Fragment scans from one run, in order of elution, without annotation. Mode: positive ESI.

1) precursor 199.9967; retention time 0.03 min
strong (>30%): 158.9698 174.9748 176.9804
medium (5-30%): 134.9412 138.9621 140.9590 150.9545 156.9648 170.9659 188.9760 192.9828 194.9887

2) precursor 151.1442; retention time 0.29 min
strong (>30%): 76.0778
medium (5-30%): 58.0700 109.0506 135.0309
weak (<5%): 59.0752 77.0803 110.0355

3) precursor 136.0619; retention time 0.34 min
strong (>30%): 119.0354 136.0617
medium (5-30%): 92.0252 92.0501 94.0648 109.0516 110.0344 120.0397
weak (<5%): 94.0414

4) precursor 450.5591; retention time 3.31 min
strong (>30%): 136.0752
medium (5-30%): 72.0827 84.0833 86.0979 87.0568 91.0574 110.0718 119.0481 120.0811 129.1019 137.0832 147.0448 214.1152 225.0963 226.0801 249.1594 253.0934 265.1541 350.1466
weak (<5%): 156.0802 201.1217 332.1363

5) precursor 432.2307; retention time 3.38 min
strong (>30%): 120.0810
medium (5-30%): 70.0669 86.0976 103.0529 121.0850 129.1033 136.0734 147.1138 171.1113 197.1263 199.1071 200.1126 200.1415 201.1223 215.1389 227.1071 249.1247 258.1466 276.1562 277.1176 373.2052
weak (<5%): 130.0859

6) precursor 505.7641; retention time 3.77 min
strong (>30%): 120.0810
medium (5-30%): 84.0823 86.0981 121.0843 147.1120 197.1271 199.1075 215.1395 227.1026 243.1309 249.1215 258.1449 267.1481 268.1502 276.1520 277.1189 295.1461 373.2086 374.2132 474.2580
weak (<5%): 110.0707 129.1021

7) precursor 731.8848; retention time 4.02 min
strong (>30%): 120.0807 267.1487 295.1429 357.2141 424.1860 469.2413
medium (5-30%): 215.1385 217.1336 226.1184 229.1536 243.1345 268.1509 277.1194 296.1473 326.1691 344.1852 355.1972 425.1909 490.2666 537.2721 570.2897 638.3162

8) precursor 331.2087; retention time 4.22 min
strong (>30%): 331.2088
medium (5-30%): 312.2540 329.1941
weak (<5%): 119.0847 294.2436

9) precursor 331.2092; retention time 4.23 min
strong (>30%): 331.2091
medium (5-30%): 241.0935 312.2545 329.1944
weak (<5%): 93.0679 283.1024

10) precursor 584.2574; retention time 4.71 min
strong (>30%): 584.2563
medium (5-30%): 566.2522 567.2560
weak (<5%): 86.0974 110.0711 120.0822 173.1315 191.0667 355.2274 512.2119 548.2354 581.2949 582.2722

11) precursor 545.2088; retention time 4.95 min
strong (>30%): 355.2632 411.2211 429.2315 447.2414 527.1973 545.2091
medium (5-30%): 356.2644 393.2199 409.1864 410.1902 412.2247 427.1986 430.2325 448.2466 465.2559 466.2502 491.1817 509.1854 510.1949 528.2042 529.2047 543.3276

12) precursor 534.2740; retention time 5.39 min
strong (>30%): 447.2430 465.2523 483.2635
medium (5-30%): 411.2182 429.2282 448.2452 463.2386 464.2373 466.2549 481.2435 484.2683 511.2601 512.2606
weak (<5%): 430.2369 445.2292 465.1812 467.2551

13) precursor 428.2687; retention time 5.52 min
strong (>30%): 355.2629
medium (5-30%): 159.1169 213.1631 245.1528 356.2664 373.2735 411.2204
weak (<5%): 145.1010 147.1167 161.1322 199.1480 227.1784 247.1693 254.2022 261.1837 337.2526 357.2692

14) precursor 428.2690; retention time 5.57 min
strong (>30%): 355.2633
medium (5-30%): 159.1163 213.1633 245.1533 356.2662 373.2729 411.2191
weak (<5%): 145.1011 147.1171 161.1323 199.1473 227.1787 247.1693 254.2035 261.1855 273.1848 337.2534 357.2682

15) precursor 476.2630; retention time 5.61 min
strong (>30%): 355.2630 447.2422 465.2529
medium (5-30%): 356.2671 373.2717 411.2226 429.2305 448.2458 466.2557 467.2579
weak (<5%): 145.1011 147.1170 161.1335 227.1803 245.1519 337.2518 357.2674 430.2372 432.2795

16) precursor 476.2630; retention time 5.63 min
strong (>30%): 355.2631 356.2659 447.2407 465.2517
medium (5-30%): 161.1333 357.2705 411.2222 429.2287 448.2451 466.2561 467.2564
weak (<5%): 119.0861 121.1003 147.1170 159.1170 213.1674 245.1540 373.2734 430.2366 432.2787 449.2551

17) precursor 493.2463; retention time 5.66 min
strong (>30%): 447.2393 465.2515
medium (5-30%): 411.2189 429.2280 431.2791 448.2440 449.2513 466.2558 467.2600 483.2623 484.2651
weak (<5%): 159.1199 417.2372 430.2340 456.2435 485.2381

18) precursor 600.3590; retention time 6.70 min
strong (>30%): 577.3425 578.3396 595.3516
medium (5-30%): 516.7977 559.3308 579.3607 596.3547
weak (<5%): 575.3286

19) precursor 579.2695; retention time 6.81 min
strong (>30%): 195.0031 531.2993 549.3084 559.2955 579.2717
medium (5-30%): 176.9902 269.0433 385.2714 469.3004 487.3070 495.2780 513.2421 513.2884 514.2879 531.1799 532.2963 541.2825 550.3120 560.2944 577.3147

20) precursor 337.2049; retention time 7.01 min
strong (>30%): 337.2082
medium (5-30%): 308.9129 319.1933
weak (<5%): 335.1887

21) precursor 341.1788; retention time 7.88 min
strong (>30%): 341.1780
medium (5-30%): 201.0417 223.0642 263.1004

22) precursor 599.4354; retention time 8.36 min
strong (>30%): 337.2053
medium (5-30%): 319.1951 338.2078 355.2155
weak (<5%): 279.2333 320.1993 339.2088

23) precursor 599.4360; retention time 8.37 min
strong (>30%): 337.2049
medium (5-30%): 279.2326 319.1949 338.2090 355.2152
weak (<5%): 320.1955 339.2190

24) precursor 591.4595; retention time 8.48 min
strong (>30%): 591.4602
medium (5-30%): 293.2067 321.2410 533.2558
weak (<5%): 294.2107 322.2454 534.2552

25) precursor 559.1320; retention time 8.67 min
strong (>30%): 559.1312
medium (5-30%): 223.0623 225.0447 227.0402 267.0018 285.0131 299.0614 300.0641 301.0594 356.0726 357.0701 557.2549

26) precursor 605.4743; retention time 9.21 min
strong (>30%): 605.4767
medium (5-30%): 307.2226 321.2387 603.4028
weak (<5%): 322.2374 547.2698

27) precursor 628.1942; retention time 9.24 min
strong (>30%): 223.0628 285.0094 299.0621 355.0695 356.0720
medium (5-30%): 73.0488 91.0584 224.0646 225.0430 226.0423 281.0509 286.0078 287.0095 297.0814 300.0621 301.0614 357.0676 359.0281 360.0297 371.0998 372.1003 429.0865

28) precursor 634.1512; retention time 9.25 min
strong (>30%): 357.0657 634.1521
medium (5-30%): 223.0632 224.0686 225.0597 227.0413 285.0104 286.0105 287.0011 299.0678 300.0651 301.0605 355.0653 356.0727 358.0658 359.0609 361.0265 373.1004 631.4601
weak (<5%): 167.0538 374.0936

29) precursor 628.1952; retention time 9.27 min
strong (>30%): 223.0634 285.0095 299.0607 355.0698 356.0706
medium (5-30%): 73.0485 149.0459 167.0548 224.0645 225.0439 281.0516 286.0104 287.0073 297.0816 301.0615 357.0690 359.0273 360.0283 361.0274 371.1018 373.0912 429.0867

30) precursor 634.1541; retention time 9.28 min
strong (>30%): 634.1480
medium (5-30%): 223.0665 224.0637 225.0635 285.0139 286.0099 287.0125 288.0107 299.0621 300.0703 301.0592 355.0708 356.0672 357.0685 358.0725 361.0265 431.0962

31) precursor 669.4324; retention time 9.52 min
strong (>30%): 669.4304
medium (5-30%): 87.0452 646.4327
weak (<5%): 88.0492

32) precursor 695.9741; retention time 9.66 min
strong (>30%): 87.0452
medium (5-30%): 108.0867 117.0907 175.1325 203.1254 475.2890 675.4487 675.9518

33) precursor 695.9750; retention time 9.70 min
strong (>30%): 87.0457 117.0909 203.1284
medium (5-30%): 233.1738 261.1664 447.2885 675.4440 675.9457

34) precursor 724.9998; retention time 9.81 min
strong (>30%): 87.0450 117.0920 203.1265
medium (5-30%): 81.0334 505.3434 583.4058

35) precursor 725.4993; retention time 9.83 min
strong (>30%): 87.0456 203.1276 725.5027
medium (5-30%): 99.0785 115.0733 145.0872 157.1224 175.1297 389.2552 516.3181

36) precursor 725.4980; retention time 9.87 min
strong (>30%): 87.0453 203.1286 725.4987
medium (5-30%): 117.0927 380.2449 389.2525 496.3180 705.4788

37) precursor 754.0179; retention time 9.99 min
strong (>30%): 87.0437 200.1207 203.1267
medium (5-30%): 229.1419 233.1717 261.1687 475.2971 733.4918 733.9980 751.5131

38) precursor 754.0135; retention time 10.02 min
strong (>30%): 87.0453 203.1280
medium (5-30%): 117.0924 175.1339 226.9594 258.1651 341.1974 733.9842

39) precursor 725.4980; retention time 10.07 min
strong (>30%): 725.4971
medium (5-30%): 87.0456 117.0908 175.1301 215.1432 226.9536 244.1689 273.1829 371.2388 380.2456 389.2520 409.2634 438.2908 447.2964 467.3113 467.8029 496.3307 505.3360 525.3546 554.3718 563.3851 679.4563

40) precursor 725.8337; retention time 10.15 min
strong (>30%): 725.8350
medium (5-30%): 87.0444 117.0921 157.1035 351.2263 380.2503 389.2532 409.2667 409.7694 438.2885 447.2922 467.3123 496.3344 497.3379 505.3335 525.8524 554.3722 563.3738 621.4247 679.4630
weak (<5%): 313.1976 525.3492

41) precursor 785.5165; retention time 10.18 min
strong (>30%): 785.5154
medium (5-30%): 87.0454
weak (<5%): 99.0810 200.1184 203.1252 255.1561 341.1957 399.2401 417.2453 762.5203 783.2056 783.5137

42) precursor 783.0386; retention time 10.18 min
strong (>30%): 87.0449 117.0903 200.1191 203.1276 319.2104 725.5058 762.5266
medium (5-30%): 229.1431 261.1696 533.3310 725.7871 763.0316 781.1848

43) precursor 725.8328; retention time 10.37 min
strong (>30%): 725.8343
medium (5-30%): 99.0821 117.0915 175.1317 186.1225 380.2497 389.2524 409.2644 438.2888 447.2930 467.3078 525.3532 621.4227 679.4609
weak (<5%): 438.7942 467.8069 496.8341 505.3376 525.8556 554.3796 563.3785 583.3956

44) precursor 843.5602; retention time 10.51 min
strong (>30%): 843.5577
medium (5-30%): 87.0448 203.1281
weak (<5%): 81.0334 88.0491 229.1412 319.2104 841.5718

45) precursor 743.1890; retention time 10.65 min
strong (>30%): 87.0454 117.0919 157.1039 175.1378 215.1456 226.9532 233.1777 380.2401 389.2520 409.2666 438.2911 447.2906 467.3177 496.3246 505.3455 525.3527 553.3654 563.3757 583.3915 621.4144 679.4598 737.4916

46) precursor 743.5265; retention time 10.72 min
strong (>30%): 87.0458 115.0737 117.0910 175.1328 186.1260 226.9506 233.1774 380.2459 409.2683 438.2914 438.7954 447.2951 467.3148 467.8081 496.3293 505.3314 525.3462 563.3843 621.4209 679.4682 737.5025 741.4777

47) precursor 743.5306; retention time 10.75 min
strong (>30%): 117.0923 157.1198 175.1326 215.1418 216.9211 389.2516 409.2687 438.2884 438.7978 447.2959 467.3081 467.8137 496.3301 496.8343 505.3387 525.3506 563.3796 621.4256 679.4649 680.4633 737.5065 742.0035

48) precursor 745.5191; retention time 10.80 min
strong (>30%): 745.5169
medium (5-30%): 87.0463 117.0906 157.1245 186.1239 380.2462 409.2672 438.2887 438.7895 439.2997 447.2892 467.3109 496.3306 496.8311 505.3375 525.3538 554.3756 554.8773 563.3717 583.3904 621.4133 737.5039

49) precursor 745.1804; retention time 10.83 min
strong (>30%): 745.1799
medium (5-30%): 117.0902 380.2495 409.2704 438.2870 447.2961 467.3150 467.8156 496.3359 505.3355 554.3702 563.3844 621.4213 679.4577 737.5038
weak (<5%): 175.1326 186.1238 389.2492 438.7907 496.8356 525.3532 525.8531

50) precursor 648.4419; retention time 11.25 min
strong (>30%): 648.4429
medium (5-30%): 90.9778 142.9405 158.9641 164.9208 226.9525 389.2468
weak (<5%): 162.9986 313.1941 438.2911 447.2934 563.3766

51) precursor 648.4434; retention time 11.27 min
strong (>30%): 648.4417
medium (5-30%): 158.9642 164.9196 226.9504
weak (<5%): 175.0314 389.2497 409.2758 438.2837 447.2951 467.3065 496.3389 505.3324 525.3541 621.4249 632.0834 646.4287

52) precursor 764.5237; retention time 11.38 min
strong (>30%): 764.5269
medium (5-30%): 90.9775 157.1027 158.9665 175.1331 226.9501 233.1769 380.2435 389.2480 409.2647 438.2899 447.2889 467.3056 496.3245 563.3685 737.4972
weak (<5%): 99.0822 117.0889 216.9213 583.8846 621.4186 762.5196

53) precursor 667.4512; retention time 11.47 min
strong (>30%): 158.9634 226.9511 667.4545
medium (5-30%): 87.0453 90.9756 294.9395 505.3304

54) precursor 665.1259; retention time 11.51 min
strong (>30%): 158.9641 226.9504
medium (5-30%): 87.0446 90.9771 129.9879 175.1321 331.2073 371.2417 389.2543 438.2891 662.4460 663.4373

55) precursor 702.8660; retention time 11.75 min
strong (>30%): 226.9508
medium (5-30%): 90.9770 158.9640 362.9265
weak (<5%): 226.9102 294.9361 355.0704 699.9567

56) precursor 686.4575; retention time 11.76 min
strong (>30%): 686.4552
medium (5-30%): 87.0451 158.9656 226.9540 417.2418 667.4628 683.9674

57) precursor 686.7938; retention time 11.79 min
strong (>30%): 686.8007
medium (5-30%): 87.0458 117.0905 203.1263 226.9510 371.2384 671.1052

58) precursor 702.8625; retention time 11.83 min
strong (>30%): 158.9635 226.9519
medium (5-30%): 90.9774 294.9293 362.9264 699.4762
weak (<5%): 226.9097 227.9544 430.9207 700.8020

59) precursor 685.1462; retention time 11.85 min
strong (>30%): 87.0455 117.0916 158.9656 226.9529 389.2416 409.2716 438.2965 447.2913 467.8170 661.4421 679.4523 683.4565

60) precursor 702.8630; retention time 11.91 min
strong (>30%): 226.9510
medium (5-30%): 90.9763 158.9633 162.9967 227.9559 294.9391 298.9721 362.9242
weak (<5%): 162.0498 228.9524 430.9138 699.4638

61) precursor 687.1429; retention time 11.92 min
strong (>30%): 687.1376
medium (5-30%): 87.0437 226.9511 389.2467 496.3343
weak (<5%): 81.0335 158.9651 313.1975 351.2369 371.2422 409.2705 409.7664 438.2909 438.7953 447.2937 505.3389 525.3521 563.3760 612.4164 621.4193 679.4575 685.4295

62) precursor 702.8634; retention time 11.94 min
strong (>30%): 158.9647 226.9516
medium (5-30%): 90.9781 294.9366 355.0716 362.9244
weak (<5%): 298.9715 430.9123 699.9615

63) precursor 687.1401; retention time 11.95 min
strong (>30%): 687.1379
medium (5-30%): 117.0912 158.9652 226.9494 447.2939 467.3116
weak (<5%): 87.0436 175.1335 351.2212 389.2511 409.2671 409.7652 438.2828 505.3286 563.3784 612.4262 679.4648 680.4604 684.4554 685.4366

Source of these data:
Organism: Mus musculus
MS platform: maXis
Study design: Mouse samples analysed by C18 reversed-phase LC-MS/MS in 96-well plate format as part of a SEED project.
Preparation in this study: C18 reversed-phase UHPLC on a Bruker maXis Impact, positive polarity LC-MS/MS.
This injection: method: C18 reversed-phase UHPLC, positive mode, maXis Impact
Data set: SEED - select analysis files
Keywords: SEED
